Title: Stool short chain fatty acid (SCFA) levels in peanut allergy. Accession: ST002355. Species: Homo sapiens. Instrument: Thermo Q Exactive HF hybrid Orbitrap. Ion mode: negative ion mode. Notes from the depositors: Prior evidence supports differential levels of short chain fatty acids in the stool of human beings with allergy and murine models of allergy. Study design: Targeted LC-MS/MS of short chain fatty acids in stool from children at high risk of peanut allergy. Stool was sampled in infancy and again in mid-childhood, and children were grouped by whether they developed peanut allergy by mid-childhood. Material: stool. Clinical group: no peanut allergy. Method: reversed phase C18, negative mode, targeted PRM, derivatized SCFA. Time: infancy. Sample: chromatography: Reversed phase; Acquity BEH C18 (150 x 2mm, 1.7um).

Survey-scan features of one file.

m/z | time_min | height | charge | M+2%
338.111 | 4.31 | 2.1e4 | - | -
199.047 | 4.31 | 7.3e3 | - | -
308.999 | 4.31 | 6.9e3 | - | -
203.879 | 4.31 | 8.1e3 | - | -
255.858 | 4.31 | 7.7e3 | - | -
263.850 | 4.31 | 7.1e3 | - | -
492.807 | 4.31 | 5.9e3 | - | -
185.878 | 4.31 | 5.5e3 | - | -
207.984 | 4.32 | 1.7e4 | - | -
177.865 | 4.32 | 1.0e4 | - | -
188.907 | 4.32 | 6.9e3 | - | -
269.982 | 4.32 | 6.1e3 | - | -
173.996 | 4.32 | 6.1e3 | - | -
208.825 | 4.32 | 5.8e3 | - | -
181.947 | 4.32 | 8.3e3 | - | -
198.922 | 4.33 | 1.1e4 | - | -
265.887 | 4.33 | 8.1e3 | - | -
216.909 | 4.33 | 7.8e3 | - | -
256.822 | 4.33 | 7.1e3 | - | -
369.862 | 4.33 | 6.3e3 | - | -
186.892 | 4.33 | 8.3e3 | - | -
263.104 | 4.33 | 7.6e3 | - | -
343.894 | 4.33 | 6.9e3 | - | -
214.049 | 4.33 | 6.7e3 | - | -
190.897 | 4.34 | 9.9e3 | - | -
344.823 | 4.34 | 8.6e3 | - | -
297.901 | 4.34 | 6.4e3 | - | -
222.899 | 4.34 | 6.4e3 | - | -
225.062 | 4.34 | 6.1e3 | - | -
321.904 | 4.34 | 1.8e4 | - | -
207.878 | 4.34 | 1.6e4 | - | -
174.915 | 4.34 | 8.7e3 | - | -
171.027 | 4.34 | 7.3e3 | - | -
212.979 | 4.34 | 7.1e3 | - | -
319.888 | 4.34 | 6.6e3 | - | -
211.992 | 4.34 | 6.5e3 | - | -
287.913 | 4.35 | 8.7e3 | - | -
259.910 | 4.35 | 7.9e3 | - | -
214.859 | 4.35 | 7.5e3 | - | -
268.869 | 4.35 | 6.5e3 | - | -
452.924 | 4.35 | 5.9e3 | - | -
160.917 | 4.35 | 5.8e3 | - | -
210.834 | 4.35 | 5.7e3 | - | -
317.066 | 4.35 | 9.0e3 | - | -
353.857 | 4.35 | 8.8e3 | - | -
230.914 | 4.35 | 6.3e3 | - | -
241.119 | 4.36 | 1.2e4 | - | -
272.079 | 4.36 | 1.1e4 | - | -
323.901 | 4.36 | 9.6e3 | - | -
282.093 | 4.36 | 9.5e3 | - | -
181.931 | 4.36 | 7.2e3 | - | -
248.900 | 4.36 | 1.1e4 | - | -
175.968 | 4.36 | 9.0e3 | - | -
279.074 | 4.36 | 8.0e3 | - | -
218.869 | 4.36 | 7.7e3 | - | -
369.906 | 4.36 | 7.5e3 | - | -
174.929 | 4.36 | 6.9e3 | - | -
232.060 | 4.36 | 6.7e3 | - | -
283.947 | 4.37 | 1.7e4 | - | -
223.918 | 4.37 | 7.1e3 | - | -
222.916 | 4.37 | 7.0e3 | - | -
333.930 | 4.37 | 5.9e3 | - | -
306.859 | 4.37 | 5.9e3 | - | -
379.840 | 4.37 | 5.9e3 | - | -
394.892 | 4.37 | 5.7e3 | - | -
182.977 | 4.37 | 5.7e3 | - | -
299.842 | 4.37 | 5.7e3 | - | -
403.879 | 4.37 | 1.2e4 | - | -
387.835 | 4.37 | 7.0e3 | - | -
255.026 | 4.37 | 6.1e3 | - | -
182.057 | 4.37 | 5.9e3 | - | -
344.980 | 4.38 | 9.2e3 | - | -
188.951 | 4.38 | 6.7e3 | - | -
261.880 | 4.38 | 6.5e3 | - | -
167.020 | 4.38 | 6.0e3 | - | -
173.996 | 4.39 | 8.2e3 | - | -
266.873 | 4.39 | 6.7e3 | - | -
289.891 | 4.39 | 7.1e3 | - | -
185.006 | 4.39 | 6.8e3 | - | -
315.834 | 4.39 | 6.0e3 | - | -
324.883 | 4.39 | 7.1e3 | - | -
369.862 | 4.39 | 6.8e3 | - | -
196.072 | 4.39 | 6.6e3 | - | -
336.891 | 4.39 | 6.4e3 | - | -
172.871 | 4.39 | 5.3e3 | - | -
223.902 | 4.40 | 2.4e4 | - | -
283.955 | 4.40 | 1.0e4 | - | -
156.987 | 4.40 | 6.4e3 | - | -
227.901 | 4.40 | 6.3e3 | - | -
488.830 | 4.40 | 1.3e4 | - | -
418.847 | 4.40 | 6.1e3 | - | -
177.865 | 4.41 | 1.0e4 | - | -
194.927 | 4.41 | 9.5e3 | - | -
346.803 | 4.41 | 8.7e3 | - | -
225.846 | 4.41 | 7.3e3 | - | -
163.039 | 4.41 | 6.3e3 | - | -
234.930 | 4.41 | 8.8e3 | - | -
174.997 | 4.41 | 8.5e3 | - | -
214.859 | 4.41 | 5.6e3 | - | -
306.085 | 4.42 | 2.1e4 | - | -
203.879 | 4.42 | 7.5e3 | - | -
287.089 | 4.42 | 6.6e3 | - | -
350.148 | 4.42 | 6.1e3 | - | -
205.892 | 4.42 | 5.9e3 | - | -
301.935 | 4.42 | 9.5e3 | - | -
222.911 | 4.42 | 7.2e3 | - | -
230.914 | 4.42 | 6.4e3 | - | -
207.890 | 4.42 | 5.6e3 | - | -
344.980 | 4.43 | 8.2e3 | - | -
222.984 | 4.43 | 6.9e3 | - | -
314.851 | 4.43 | 2.0e4 | - | -
272.922 | 4.43 | 9.8e3 | - | -
263.856 | 4.43 | 8.3e3 | - | -
174.828 | 4.44 | 9.6e3 | - | -
227.913 | 4.44 | 8.0e3 | - | -
194.057 | 4.44 | 7.9e3 | - | -
237.897 | 4.44 | 7.3e3 | - | -
341.005 | 4.44 | 6.2e3 | - | -
385.079 | 4.44 | 6.1e3 | - | -
375.863 | 4.44 | 5.8e3 | - | -
249.964 | 4.44 | 5.8e3 | - | -
272.925 | 4.44 | 5.6e3 | - | -
174.929 | 4.44 | 6.5e3 | - | -
446.907 | 4.44 | 5.8e3 | - | -
420.860 | 4.44 | 1.3e4 | - | -
285.001 | 4.44 | 8.2e3 | - | -
155.046 | 4.44 | 6.8e3 | - | -
225.062 | 4.44 | 6.4e3 | - | -
200.933 | 4.44 | 5.8e3 | - | -
160.982 | 4.44 | 5.8e3 | - | -
276.922 | 4.45 | 8.2e3 | - | -
261.920 | 4.45 | 6.9e3 | - | -
411.856 | 4.46 | 6.3e3 | - | -
452.924 | 4.46 | 5.9e3 | - | -
222.916 | 4.46 | 5.8e3 | - | -
218.866 | 4.46 | 9.5e3 | - | -
172.832 | 4.46 | 9.1e3 | - | -
171.027 | 4.46 | 9.0e3 | - | -
416.848 | 4.46 | 8.0e3 | - | -
259.883 | 4.46 | 7.5e3 | - | -
333.930 | 4.46 | 6.7e3 | - | -
199.936 | 4.47 | 7.2e3 | - | -
174.828 | 4.47 | 6.4e3 | - | -
211.918 | 4.47 | 5.9e3 | - | -
295.105 | 4.47 | 1.8e4 | - | -
191.019 | 4.47 | 1.1e4 | - | -
194.937 | 4.47 | 7.6e3 | - | -
301.805 | 4.47 | 5.8e3 | - | -
162.933 | 4.47 | 5.7e3 | - | -
218.869 | 4.48 | 7.1e3 | - | -
180.862 | 4.48 | 6.8e3 | - | -
188.907 | 4.48 | 7.4e3 | - | -
161.925 | 4.48 | 6.8e3 | - | -
210.940 | 4.48 | 6.0e3 | - | -
253.827 | 4.48 | 6.7e3 | - | -
163.039 | 4.48 | 6.5e3 | - | -
366.870 | 4.48 | 6.3e3 | - | -
253.904 | 4.48 | 6.0e3 | - | -
399.921 | 4.49 | 1.5e4 | - | -
359.872 | 4.49 | 1.1e4 | - | -
210.834 | 4.49 | 6.9e3 | - | -
353.857 | 4.49 | 6.7e3 | - | -
198.895 | 4.49 | 6.2e3 | - | -
180.931 | 4.49 | 5.4e3 | - | -
351.143 | 4.49 | 8.6e3 | - | -
207.876 | 4.49 | 5.7e3 | - | -
152.978 | 4.50 | 8.1e3 | - | -
185.082 | 4.50 | 7.6e3 | - | -
387.835 | 4.50 | 5.4e3 | - | -
289.024 | 4.50 | 1.9e4 | - | -
222.899 | 4.50 | 7.0e3 | - | -
294.986 | 4.50 | 6.6e3 | - | -
206.989 | 4.50 | 6.0e3 | - | -
202.929 | 4.51 | 9.1e3 | - | -
266.873 | 4.51 | 7.0e3 | - | -
188.951 | 4.51 | 6.7e3 | - | -
216.909 | 4.51 | 6.2e3 | - | -
174.863 | 4.51 | 5.8e3 | - | -
256.890 | 4.51 | 5.4e3 | - | -
225.008 | 4.51 | 1.3e4 | - | -
384.026 | 4.51 | 7.0e3 | - | -
159.886 | 4.51 | 6.4e3 | - | -
210.950 | 4.51 | 6.0e3 | - | -
416.848 | 4.52 | 7.5e3 | - | -
266.924 | 4.52 | 7.2e3 | - | -
196.073 | 4.52 | 6.9e3 | - | -
277.937 | 4.52 | 6.7e3 | - | -
235.992 | 4.52 | 2.0e4 | - | -
329.086 | 4.52 | 1.8e4 | - | -
334.078 | 4.52 | 1.5e4 | - | -
433.872 | 4.52 | 1.1e4 | - | -
411.013 | 4.52 | 7.9e3 | - | -
375.844 | 4.52 | 6.3e3 | - | -
211.918 | 4.52 | 5.9e3 | - | -
200.919 | 4.52 | 5.9e3 | - | -
312.096 | 4.53 | 1.7e4 | - | -
304.064 | 4.53 | 1.1e4 | - | -
237.898 | 4.53 | 1.1e4 | - | -
175.941 | 4.53 | 7.1e3 | - | -
230.914 | 4.53 | 7.1e3 | - | -
353.856 | 4.53 | 5.8e3 | - | -
308.101 | 4.53 | 1.8e4 | - | -
397.827 | 4.53 | 6.8e3 | - | -
220.849 | 4.53 | 6.5e3 | - | -
263.104 | 4.53 | 5.4e3 | - | -
198.922 | 4.53 | 1.2e4 | - | -
172.832 | 4.53 | 9.0e3 | - | -
191.867 | 4.53 | 7.2e3 | - | -
261.880 | 4.53 | 7.0e3 | - | -
255.858 | 4.53 | 6.6e3 | - | -
288.937 | 4.53 | 6.2e3 | - | -
236.999 | 4.53 | 5.6e3 | - | -
248.887 | 4.53 | 5.3e3 | - | -
223.918 | 4.54 | 7.4e3 | - | -
185.006 | 4.54 | 6.6e3 | - | -
174.828 | 4.54 | 6.3e3 | - | -
211.914 | 4.54 | 6.2e3 | - | -
293.062 | 4.55 | 1.3e4 | - | -
194.933 | 4.55 | 6.0e3 | - | -
323.014 | 4.55 | 5.7e3 | - | -
320.101 | 4.55 | 5.6e3 | - | -
304.918 | 4.55 | 1.5e4 | - | -
225.062 | 4.55 | 7.6e3 | - | -
276.923 | 4.55 | 7.0e3 | - | -
372.904 | 4.55 | 5.8e3 | - | -
240.903 | 4.55 | 5.7e3 | - | -
369.862 | 4.56 | 8.0e3 | - | -
168.030 | 4.56 | 6.5e3 | - | -
188.907 | 4.56 | 6.2e3 | - | -
217.884 | 4.56 | 5.4e3 | - | -
235.863 | 4.56 | 2.5e4 | - | -
332.933 | 4.56 | 9.5e3 | - | -
212.911 | 4.56 | 8.0e3 | - | -
273.885 | 4.56 | 6.7e3 | - | -
334.881 | 4.56 | 6.3e3 | - | -
247.885 | 4.57 | 6.3e3 | - | -
429.860 | 4.57 | 6.2e3 | - | -
159.886 | 4.57 | 5.9e3 | - | -
175.116 | 4.57 | 1.0e4 | - | -
185.082 | 4.57 | 8.1e3 | - | -
333.930 | 4.57 | 6.0e3 | - | -
207.878 | 4.58 | 1.4e4 | - | -
452.924 | 4.58 | 8.0e3 | - | -
353.857 | 4.58 | 7.2e3 | - | -
256.822 | 4.58 | 5.5e3 | - | -
470.253 | 4.59 | 9.4e3 | - | -
174.828 | 4.59 | 8.1e3 | - | -
339.909 | 4.59 | 2.0e4 | - | -
234.930 | 4.59 | 6.6e3 | - | -
208.073 | 4.59 | 6.1e3 | - | -
255.882 | 4.59 | 6.0e3 | - | -
227.901 | 4.59 | 5.8e3 | - | -
159.102 | 4.59 | 5.7e3 | - | -
238.870 | 4.59 | 5.5e3 | - | -
157.931 | 4.59 | 5.5e3 | - | -
216.909 | 4.60 | 7.4e3 | - | -
168.989 | 4.60 | 5.7e3 | - | -
176.952 | 4.60 | 9.1e3 | - | -
222.906 | 4.60 | 6.6e3 | - | -
174.002 | 4.60 | 6.0e3 | - | -
332.847 | 4.60 | 6.0e3 | - | -
377.858 | 4.60 | 5.6e3 | - | -
255.951 | 4.61 | 6.1e3 | - | -
218.867 | 4.61 | 6.0e3 | - | -
310.116 | 4.61 | 1.1e4 | - | -
228.903 | 4.61 | 6.9e3 | - | -
299.828 | 4.61 | 6.6e3 | - | -
253.820 | 4.61 | 6.4e3 | - | -
182.977 | 4.61 | 6.2e3 | - | -
272.925 | 4.61 | 5.4e3 | - | -
397.827 | 4.62 | 6.5e3 | - | -
263.850 | 4.62 | 5.7e3 | - | -
308.999 | 4.62 | 2.4e4 | - | -
323.014 | 4.62 | 2.4e4 | - | -
344.980 | 4.62 | 2.3e4 | - | -
273.017 | 4.62 | 2.0e4 | - | -
276.992 | 4.62 | 1.8e4 | - | -
184.025 | 4.62 | 1.6e4 | - | -
188.951 | 4.62 | 1.3e4 | - | -
221.004 | 4.62 | 7.6e3 | - | -
187.038 | 4.62 | 6.1e3 | - | -
179.035 | 4.62 | 5.6e3 | - | -
207.890 | 4.62 | 5.6e3 | - | -
211.992 | 4.62 | 8.1e3 | - | -
210.940 | 4.62 | 7.9e3 | - | -
266.924 | 4.62 | 7.2e3 | - | -
344.823 | 4.63 | 8.0e3 | - | -
298.941 | 4.63 | 6.6e3 | - | -
235.004 | 4.63 | 6.1e3 | - | -
256.955 | 4.63 | 5.7e3 | - | -
219.931 | 4.63 | 1.2e4 | - | -
358.811 | 4.63 | 7.1e3 | - | -
199.047 | 4.63 | 6.5e3 | - | -
351.901 | 4.63 | 6.5e3 | - | -
223.902 | 4.64 | 2.3e4 | - | -
200.919 | 4.64 | 7.3e3 | - | -
181.947 | 4.64 | 5.9e3 | - | -
222.911 | 4.64 | 6.4e3 | - | -
228.903 | 4.65 | 5.8e3 | - | -
214.049 | 4.65 | 5.5e3 | - | -
186.934 | 4.65 | 8.3e3 | - | -
452.924 | 4.65 | 8.7e3 | - | -
247.885 | 4.65 | 8.1e3 | - | -
218.982 | 4.66 | 1.2e4 | - | -
163.039 | 4.66 | 7.2e3 | - | -
265.887 | 4.66 | 6.0e3 | - | -
255.858 | 4.66 | 5.6e3 | - | -
362.942 | 4.66 | 7.4e3 | - | -
359.872 | 4.66 | 6.8e3 | - | -
276.880 | 4.66 | 5.4e3 | - | -
185.027 | 4.67 | 6.1e3 | - | -
181.932 | 4.67 | 5.4e3 | - | -
237.908 | 4.67 | 7.5e3 | - | -
233.913 | 4.67 | 7.2e3 | - | -
353.856 | 4.67 | 6.8e3 | - | -
198.895 | 4.67 | 6.3e3 | - | -
319.888 | 4.67 | 5.8e3 | - | -
161.925 | 4.67 | 5.5e3 | - | -
263.856 | 4.68 | 7.5e3 | - | -
255.919 | 4.68 | 6.1e3 | - | -
273.885 | 4.68 | 5.6e3 | - | -
294.049 | 4.68 | 8.5e3 | - | -
222.916 | 4.68 | 7.2e3 | - | -
369.862 | 4.68 | 5.4e3 | - | -
209.101 | 4.69 | 8.8e3 | - | -
374.907 | 4.69 | 7.0e3 | - | -
200.890 | 4.69 | 6.8e3 | - | -
211.918 | 4.69 | 5.9e3 | - | -
236.999 | 4.69 | 6.5e3 | - | -
174.828 | 4.69 | 6.3e3 | - | -
166.894 | 4.69 | 5.4e3 | - | -
172.097 | 4.70 | 9.7e3 | - | -
308.998 | 4.70 | 7.7e3 | - | -
252.082 | 4.70 | 1.1e4 | - | -
155.873 | 4.70 | 7.8e3 | - | -
249.142 | 4.70 | 7.1e3 | - | -
256.822 | 4.70 | 5.9e3 | - | -
289.891 | 4.70 | 5.7e3 | - | -
205.892 | 4.70 | 5.6e3 | - | -
254.079 | 4.70 | 2.5e4 | - | -
216.919 | 4.70 | 7.5e3 | - | -
258.819 | 4.70 | 7.2e3 | - | -
355.856 | 4.70 | 6.0e3 | - | -
254.098 | 4.71 | 1.7e4 | - | -
181.838 | 4.71 | 8.4e3 | - | -
242.887 | 4.71 | 6.6e3 | - | -
259.910 | 4.71 | 6.4e3 | - | -
252.884 | 4.71 | 6.2e3 | - | -
184.918 | 4.71 | 6.2e3 | - | -
210.834 | 4.72 | 5.7e3 | - | -
293.090 | 4.72 | 2.1e4 | - | -
287.056 | 4.72 | 9.6e3 | - | -
292.069 | 4.72 | 9.1e3 | - | -
314.075 | 4.72 | 8.6e3 | - | -
180.148 | 4.72 | 8.4e3 | - | -
174.828 | 4.72 | 7.3e3 | - | -
168.980 | 4.72 | 7.0e3 | - | -
351.901 | 4.72 | 5.9e3 | - | -
273.017 | 4.73 | 7.5e3 | - | -
215.905 | 4.73 | 5.8e3 | - | -
230.914 | 4.73 | 5.7e3 | - | -
411.856 | 4.73 | 5.4e3 | - | -
235.861 | 4.73 | 2.5e4 | - | -
266.924 | 4.73 | 6.3e3 | - | -
277.937 | 4.73 | 6.2e3 | - | -
276.992 | 4.73 | 6.1e3 | - | -
276.923 | 4.73 | 5.7e3 | - | -
369.906 | 4.73 | 5.6e3 | - | -
174.929 | 4.73 | 5.5e3 | - | -
168.030 | 4.73 | 5.5e3 | - | -
278.040 | 4.74 | 6.6e3 | - | -
220.950 | 4.74 | 6.3e3 | - | -
281.090 | 4.74 | 6.1e3 | - | -
336.891 | 4.74 | 6.1e3 | - | -
266.090 | 4.74 | 2.2e4 | - | -
246.029 | 4.74 | 9.2e3 | - | -
342.844 | 4.74 | 7.4e3 | - | -
273.048 | 4.74 | 7.3e3 | - | -
227.901 | 4.74 | 6.4e3 | - | -
247.885 | 4.74 | 6.3e3 | - | -
203.879 | 4.74 | 6.2e3 | - | -
368.890 | 4.74 | 5.9e3 | - | -
162.933 | 4.74 | 5.8e3 | - | -
172.867 | 4.74 | 5.8e3 | - | -
159.886 | 4.74 | 5.5e3 | - | -
319.888 | 4.74 | 5.4e3 | - | -
182.977 | 4.75 | 6.9e3 | - | -
169.050 | 4.75 | 6.3e3 | - | -
308.891 | 4.75 | 5.9e3 | - | -
200.998 | 4.75 | 5.7e3 | - | -
222.899 | 4.75 | 7.1e3 | - | -
150.934 | 4.75 | 6.8e3 | - | -
253.827 | 4.75 | 6.8e3 | - | -
334.881 | 4.75 | 6.6e3 | - | -
218.866 | 4.75 | 6.4e3 | - | -
239.129 | 4.75 | 6.3e3 | - | -
187.097 | 4.75 | 6.2e3 | - | -
264.910 | 4.75 | 6.0e3 | - | -
160.915 | 4.75 | 5.5e3 | - | -
429.861 | 4.76 | 6.6e3 | - | -
